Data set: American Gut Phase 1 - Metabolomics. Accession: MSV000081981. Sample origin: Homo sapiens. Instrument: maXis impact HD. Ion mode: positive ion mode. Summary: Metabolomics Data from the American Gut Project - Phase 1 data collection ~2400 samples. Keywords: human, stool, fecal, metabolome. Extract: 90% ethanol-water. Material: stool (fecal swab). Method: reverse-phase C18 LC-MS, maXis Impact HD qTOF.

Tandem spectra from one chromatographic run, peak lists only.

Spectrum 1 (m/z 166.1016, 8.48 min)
83.0608 7
84.0450 11
124.0868 100
125.0719 13

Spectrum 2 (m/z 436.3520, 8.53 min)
98.9851 100
115.0574 5
116.9948 18
197.0147 5
197.9998 5
214.9873 7
216.9871 4
219.0304 5
227.0974 4
332.1464 4

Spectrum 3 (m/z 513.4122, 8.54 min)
98.9896 2
101.0745 2
108.0859 5
117.0925 5
125.1304 3
126.0647 2
166.0997 2
175.1335 9
178.9513 2
183.1366 3
184.0679 2
186.1212 3
188.9082 3
190.8989 2
211.9918 2
234.1846 3
254.1105 2
257.2562 3
270.2021 2
283.2664 3
291.2166 2
329.2959 3
400.8496 3
444.4177 2
496.4578 2
505.3517 2
511.3459 4
513.4154 100

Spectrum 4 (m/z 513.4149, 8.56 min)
102.0654 3
117.0916 5
137.1082 2
150.1040 3
159.1405 3
166.1244 2
175.1371 5
189.0892 3
215.1398 4
233.1802 3
240.9920 3
256.1051 2
256.2620 4
276.9937 5
283.2745 5
293.1140 3
315.0240 2
327.2120 3
371.2408 3
389.2567 5
463.2480 3
474.7181 3
511.3438 3
511.4053 4
513.4139 100

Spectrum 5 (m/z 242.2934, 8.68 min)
85.0984 81
109.1003 100
139.1265 100
173.0799 74
200.2308 71
222.2256 74
223.1675 58

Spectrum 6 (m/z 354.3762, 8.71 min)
84.0818 9
130.1246 10
158.1492 9
177.1133 10
185.0437 6
211.0444 11
212.2022 9
228.8756 7
230.1503 8
284.3012 16
288.8999 10
296.1563 5
310.3109 13
333.1690 6
338.3306 5
352.1261 6
352.3524 12
354.3727 100

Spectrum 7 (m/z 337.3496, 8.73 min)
93.0731 27
95.0864 30
97.0651 17
97.1012 39
99.0531 17
99.0795 25
114.0870 21
121.0997 18
135.1197 21
137.1324 23
139.1476 22
149.1398 21
163.1541 18
171.0479 19
186.0464 34
230.1302 12
237.8585 23
266.1538 16
321.3185 30
335.1567 15
337.3481 100

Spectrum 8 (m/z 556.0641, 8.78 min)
81.0295 12
87.0451 10
101.0607 13
115.0736 18
117.0940 100
124.0867 7
146.1113 8
175.1314 39
186.1186 27
188.8591 7
195.1451 10
215.1477 10
219.2123 11
228.9906 8
233.1782 54
234.1767 9
255.1545 11
273.1852 15
287.3224 10
297.2892 8
311.2607 8
356.3452 11
381.3560 8
469.3340 8
510.4113 8
536.5306 9
553.3089 9
554.2954 9

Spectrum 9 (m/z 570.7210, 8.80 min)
81.0316 10
85.0970 7
117.0894 15
145.1202 8
155.0857 9
168.1088 7
175.1372 12
215.1859 5
248.1690 7
250.9970 6
271.1285 5
283.2519 5
293.2070 7
299.2780 7
310.3354 6
311.3205 8
314.9831 6
331.2127 5
403.1124 6
561.0175 10
566.3823 5
567.3550 6
567.4333 6
567.9089 11
568.2945 9
568.5593 7
568.5838 8
570.7194 100

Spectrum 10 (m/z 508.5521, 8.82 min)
109.0295 6
145.1018 5
212.1634 10
215.0741 6
237.1751 4
247.1765 5
256.2657 5
282.2955 9
284.3003 5
302.8304 5
323.2875 5
340.3620 5
341.8176 5
355.3702 5
365.9798 5
378.2373 5
488.3571 4
489.7253 5
505.2856 4
505.3241 4
506.4799 6
506.5752 4
508.5489 100

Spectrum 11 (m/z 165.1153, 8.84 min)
83.0574 7
84.0420 7
121.0612 8
124.0880 100
138.1282 9
148.0869 14
165.1142 51

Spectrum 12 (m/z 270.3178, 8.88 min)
83.0853 6
101.0712 5
107.0870 8
109.1040 6
135.0017 5
148.0894 6
151.1445 8
156.0049 5
188.0878 8
189.0782 5
189.1033 5
198.0859 7
215.0836 8
233.1512 5
270.3177 100

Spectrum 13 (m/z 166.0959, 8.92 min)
85.0421 5
124.0877 100
125.0726 5
125.0902 5
148.0883 6
149.0956 5
166.0976 100

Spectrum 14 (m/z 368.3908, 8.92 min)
117.0899 8
149.0495 7
162.9679 10
167.0553 7
186.9823 7
195.1707 7
200.2030 13
268.9858 10
283.1455 5
327.1788 7
349.3374 8
368.3908 100

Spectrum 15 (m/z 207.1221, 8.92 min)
83.0616 13
124.0895 8
125.0698 8
148.0895 28
150.0660 17
165.1129 76
166.0957 13
167.0999 5
207.1231 100

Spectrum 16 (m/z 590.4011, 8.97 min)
108.0845 5
117.0894 12
166.1233 5
175.0005 5
186.1256 9
215.1442 7
228.8171 5
233.1748 8
244.1746 5
247.8309 8
291.2164 7
295.2595 4
302.2152 5
310.3103 17
311.3157 4
324.2203 6
409.2712 4
419.0214 5
460.9614 4
467.3024 4
554.3592 5
580.6326 4
585.4675 5
587.0479 6
587.4191 5
587.9823 5
588.3984 7
590.4064 100

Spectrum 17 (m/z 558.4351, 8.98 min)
80.9481 6
87.0459 24
98.9813 7
115.1097 6
117.0730 11
117.0983 12
123.0897 6
123.8311 6
124.0614 8
124.0868 100
125.0896 29
148.0442 9
175.1358 15
181.9519 8
190.9023 8
200.0919 10
231.8983 8
248.8585 11
262.1805 7
353.2314 8
385.7340 6
408.6970 6
435.3545 7
515.3165 7
540.7072 8
542.4265 10
543.3903 7
556.3728 10

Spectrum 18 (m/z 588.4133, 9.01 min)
81.0313 43
85.1028 32
99.0820 67
99.9507 38
103.0723 30
109.1015 28
114.0610 35
117.0902 56
157.1031 36
186.1256 100
189.9601 28
192.2303 30
240.1163 30
247.8353 30
286.8650 29
287.9450 28
306.2137 33
309.9657 33
313.2022 47
315.8118 29
325.3618 30
409.7724 44
558.0223 80
570.5948 42
574.6418 29
585.4520 32
586.0545 39
586.5430 33

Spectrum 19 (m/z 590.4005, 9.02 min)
108.0873 3
117.0905 9
156.0933 3
175.1307 14
186.1249 3
190.9038 3
273.1869 3
291.2176 3
310.3092 9
348.2674 3
356.0682 3
371.2521 3
372.2527 3
387.2508 3
408.2617 3
453.0751 3
505.5696 3
563.5379 5
565.8655 3
580.4284 3
585.8843 3
587.1409 3
587.5345 6
588.1045 3
588.4182 3
588.7507 4
590.4019 100

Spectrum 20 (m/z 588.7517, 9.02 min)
101.0576 31
117.0746 34
117.0928 31
118.0956 35
119.0856 36
148.0846 29
169.0840 29
175.1316 88
206.1507 28
211.0487 36
220.1574 27
233.1670 60
244.1640 37
255.1901 28
273.1848 32
310.3206 38
316.9460 27
322.2031 38
331.2695 32
349.9528 30
415.0966 35
415.1920 34
432.9980 29
467.3077 27
558.0142 100
582.4288 34
585.2558 29
586.0515 52

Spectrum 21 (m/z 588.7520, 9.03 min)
81.0326 48
117.0910 100
153.0395 27
157.0805 23
157.1259 24
186.1244 40
190.9027 25
215.1453 23
228.8144 20
244.1640 71
286.8519 21
291.2137 21
298.1513 19
327.9624 20
371.2287 39
389.8890 20
550.3535 22
558.0159 24
584.3901 20
585.4825 24
586.0511 89
586.4034 20
586.9078 19

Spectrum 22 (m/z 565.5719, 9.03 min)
98.0613 9
117.0928 64
132.1075 10
137.1109 18
175.1376 28
204.1531 21
215.1420 10
233.1764 32
233.9803 9
255.1583 10
281.2933 9
282.2797 91
283.2979 10
284.2903 11
299.3081 33
307.1080 8
309.3178 8
310.3127 100
311.3155 30
327.3190 13
328.3354 11
432.0788 10
433.3430 8
541.4085 12
547.1830 11
563.3372 16
563.3724 19
565.5718 86

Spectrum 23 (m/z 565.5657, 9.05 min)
108.0857 7
115.0747 9
117.0904 40
130.0389 6
139.0298 7
175.1340 15
190.9087 7
231.1624 8
233.1752 22
264.2029 8
281.2969 10
282.2800 67
283.2861 35
291.2096 10
299.3081 32
309.3287 11
310.3127 57
311.3104 14
322.7753 10
327.3379 17
328.3391 7
371.2598 8
425.3169 6
549.4963 7
562.3259 10
563.3894 14
563.5295 8
565.5710 100

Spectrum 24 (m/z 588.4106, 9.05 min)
99.1057 25
117.0898 53
133.0880 21
135.1060 21
152.1181 24
153.0728 33
154.0529 32
155.1205 21
175.1125 21
175.1331 38
186.9610 25
217.1837 25
247.8371 29
249.1049 25
270.8779 25
286.8586 21
287.1167 23
325.2929 33
331.2342 23
363.1794 44
429.2951 24
447.2530 22
525.6100 29
542.4080 23
553.3729 29
558.0135 66
586.0444 100
586.5380 23

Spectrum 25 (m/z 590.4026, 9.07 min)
85.1034 3
89.0618 5
115.0759 4
117.0927 4
186.1187 4
206.1537 3
215.1418 3
267.1756 5
271.1564 4
285.0157 3
310.3106 23
311.1867 3
311.3152 8
324.2795 3
362.1216 3
380.2479 3
423.0693 3
447.3090 5
457.3410 3
531.2736 5
564.4147 4
569.9099 4
586.8596 3
587.5533 21
588.3970 3
588.5483 12
588.8934 3
590.3997 100

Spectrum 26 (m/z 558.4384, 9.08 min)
80.9468 6
87.0354 6
90.9805 7
123.0916 15
124.0875 100
125.0685 8
125.0927 19
126.0681 25
140.0671 6
182.8685 6
190.8981 6
204.8911 6
218.7598 6
251.0874 7
268.9834 7
280.2087 5
289.9962 6
314.2837 7
343.1960 7
352.7830 5
353.0585 5
354.9510 5
372.2495 6
519.3036 7
537.3617 7
554.8578 8
555.4372 5
556.3824 5

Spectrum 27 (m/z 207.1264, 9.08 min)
119.0863 4
122.0452 11
124.0845 17
125.0913 11
144.0621 4
148.0835 11
148.1089 4
150.0644 20
164.0594 5
164.1194 5
165.1133 36
166.0987 29
179.1185 6
191.1397 5
207.1234 100

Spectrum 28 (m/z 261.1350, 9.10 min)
136.0755 6
148.0754 4
160.1132 3
174.0950 5
191.0555 7
220.1701 4
259.2019 4
259.2433 3
261.1317 100

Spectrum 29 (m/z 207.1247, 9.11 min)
83.0615 16
84.0647 3
106.1320 9
124.0830 17
125.0746 8
135.0544 7
146.0849 5
148.0878 21
149.0929 4
149.1158 7
150.0698 13
164.0477 5
165.1157 56
166.1023 14
167.1046 5
207.1256 100

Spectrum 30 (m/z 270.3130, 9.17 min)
94.0635 9
95.0908 10
115.0384 8
228.0910 11
230.9530 7
270.3160 100

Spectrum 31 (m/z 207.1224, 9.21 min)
124.0330 6
124.0884 6
129.0712 4
139.0997 5
148.0865 23
149.0629 5
149.0894 8
150.0482 4
150.0704 11
164.1173 4
165.1144 53
166.0936 12
166.1171 11
207.1252 100

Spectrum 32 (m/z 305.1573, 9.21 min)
87.9785 13
91.0546 7
161.1006 7
176.0288 6
222.0726 7
303.1394 9
305.1603 100

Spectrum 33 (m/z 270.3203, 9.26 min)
148.0825 43
173.0853 41
196.1643 41
199.1514 35
225.0989 65
230.1413 100
231.0728 48
231.1245 91
253.1209 50
255.1437 39

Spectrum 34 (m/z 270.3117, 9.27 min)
85.0996 65
97.0917 33
126.0241 59
134.0144 44
142.1186 37
148.0885 46
156.1034 35
162.1252 29
185.0965 35
198.1020 25
213.1227 35
223.1887 35
228.1841 30
230.1401 100
251.1575 40

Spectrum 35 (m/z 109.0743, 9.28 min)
108.0558 15
108.0801 12
109.0391 6
109.0767 100

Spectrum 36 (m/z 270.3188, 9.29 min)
85.1029 5
86.1042 6
99.1189 4
109.0022 5
109.1054 11
111.1163 3
141.1257 4
168.0426 4
175.0870 4
210.0882 6
225.1165 5
230.1357 3
230.9785 5
242.1405 3
251.1672 3
268.2626 6
270.3186 100

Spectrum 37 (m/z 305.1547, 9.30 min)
80.9470 6
125.0738 4
126.0627 6
138.0988 5
157.0992 4
199.1719 4
212.2393 16
273.1200 7
281.9097 4
303.1407 17
305.1577 100

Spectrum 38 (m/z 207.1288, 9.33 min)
83.0629 5
124.0887 36
125.0825 6
138.0773 5
148.0860 28
149.0943 11
150.0658 30
165.0832 7
165.1133 100
166.0997 77
167.0791 5

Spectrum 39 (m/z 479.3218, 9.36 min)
80.9762 4
98.9536 7
98.9843 94
116.9956 10
117.0900 6
124.9384 12
145.0477 5
145.1043 6
174.9768 4
181.8725 6
222.9747 5
233.0336 12
240.8877 9
267.1609 5
268.1729 6
277.1243 7
286.1811 7
290.9977 5
292.2191 6
418.2559 5
421.2027 5
435.3579 13
445.1844 8
468.3902 10
473.9286 4
477.2333 10
477.3395 9
479.3277 100

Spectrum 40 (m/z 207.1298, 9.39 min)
83.0610 17
96.0494 6
119.0831 4
124.0868 22
146.0857 4
148.0618 5
148.0888 26
149.0672 7
149.0844 5
150.0652 17
162.1297 8
164.0784 4
164.1192 6
165.1131 100
166.0985 37
190.1057 5

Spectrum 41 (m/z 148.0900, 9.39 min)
104.0427 8
107.0617 7
119.0600 6
120.0826 13
123.9628 13
130.0250 18
133.0772 16
133.9600 6
148.0881 100

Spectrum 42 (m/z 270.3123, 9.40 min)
85.1036 3
108.9992 5
124.0761 4
144.8574 4
155.1816 3
156.0126 3
174.1079 3
189.1011 4
197.1072 3
213.0929 3
214.1053 6
242.0987 4
254.0829 3
255.2223 3
258.2580 4
261.9975 7
270.3149 100

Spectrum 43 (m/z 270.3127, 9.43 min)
102.1283 2
138.0538 3
148.0845 7
159.1165 4
172.1684 3
197.1951 5
228.1161 3
230.1378 9
230.2475 4
231.1241 3
244.0654 3
253.1157 2
254.1425 3
254.2521 4
268.3351 3
270.3161 100

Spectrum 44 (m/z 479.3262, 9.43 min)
87.0459 5
98.9689 7
98.9849 47
99.1075 7
100.9938 8
107.9689 7
124.0889 8
124.9400 4
133.0833 5
148.0092 4
148.0490 7
158.9622 5
165.9008 4
168.0383 5
171.9298 7
203.1091 6
237.1842 5
267.1691 15
282.2804 5
292.2280 7
311.1400 11
435.3543 4
460.9706 6
465.3846 5
477.3205 4
479.3209 100

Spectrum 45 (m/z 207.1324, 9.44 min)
83.0597 10
124.0880 17
129.0564 4
148.0857 35
150.0662 14
160.0777 5
162.1076 5
165.1138 100
166.0988 18

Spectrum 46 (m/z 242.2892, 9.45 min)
85.0991 100
160.0870 65
161.0836 74
216.1240 77
225.1638 71

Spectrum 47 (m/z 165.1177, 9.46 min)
83.0620 11
84.0433 7
124.0874 100
125.0767 6
148.0874 12

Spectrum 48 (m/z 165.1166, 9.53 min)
83.0617 11
84.0445 4
124.0874 100
125.0727 6
147.0911 6
148.0943 5
165.1137 51

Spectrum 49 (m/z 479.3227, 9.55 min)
89.0615 5
98.9839 13
116.1117 8
123.0421 5
124.9397 9
132.9848 3
140.0697 4
147.0523 5
148.0477 4
162.0114 5
170.0760 4
216.8783 4
254.0537 4
256.7573 5
283.1768 4
293.9082 4
311.0060 4
311.1359 20
311.7116 4
324.9876 4
362.7509 8
369.1406 5
379.1925 5
403.2512 4
421.1680 5
435.3612 10
465.3730 6
479.3242 100

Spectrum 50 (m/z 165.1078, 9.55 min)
84.0444 5
124.0874 100
125.0688 10
148.0892 10

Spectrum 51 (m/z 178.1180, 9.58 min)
91.0535 53
94.0640 38
110.0846 28
119.0448 100
120.0517 52
124.0882 50
136.0849 29
137.0740 38
145.0393 52
176.0882 38
